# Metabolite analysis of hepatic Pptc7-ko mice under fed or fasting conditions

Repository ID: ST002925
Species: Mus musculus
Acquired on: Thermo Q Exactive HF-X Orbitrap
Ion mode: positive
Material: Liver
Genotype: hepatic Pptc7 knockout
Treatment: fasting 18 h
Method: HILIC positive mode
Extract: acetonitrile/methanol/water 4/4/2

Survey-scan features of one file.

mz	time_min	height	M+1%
805.5535	8.13	9.4e5	-
508.3403	8.13	8.4e5	-
624.3236	8.13	7.6e5	-
618.3059	8.13	6.5e5	-
796.5626	8.13	5.0e5	-
570.2617	8.13	4.6e5	-
497.0553	8.13	4.5e5	-
402.3204	8.13	4.5e5	-
701.4078	8.13	4.1e5	-
798.5334	8.13	3.5e5	-
333.3340	8.13	3.0e5	-
323.0395	8.13	3.0e5	-
244.9536	8.13	2.8e5	-
594.3071	8.13	2.4e6	32
515.3122	8.13	1.4e6	78
576.2798	8.13	1.4e6	28
184.0729	8.13	9.3e5	-
478.3284	8.13	8.6e5	-
79.9902	8.13	8.4e5	-
540.3044	8.13	7.5e5	32
284.9718	8.13	7.0e5	-
820.5229	8.13	5.1e5	53
495.6148	8.13	3.7e5	-
502.3279	8.13	3.7e5	-
518.8171	8.13	3.6e5	-
135.0027	8.13	3.5e5	-
342.3360	8.13	3.5e5	-
600.3258	8.14	2.6e6	34
578.3294	8.14	1.9e6	35
603.2976	8.14	1.7e6	-
991.6705	8.14	1.4e6	61
554.3915	8.14	9.8e5	-
507.3237	8.14	9.8e5	61
459.2475	8.14	8.8e5	-
829.5533	8.14	8.7e5	-
616.2887	8.14	7.7e5	-
778.5341	8.14	7.1e5	-
493.6428	8.14	6.1e5	-
499.0587	8.14	5.7e5	-
350.1858	8.14	5.3e5	-
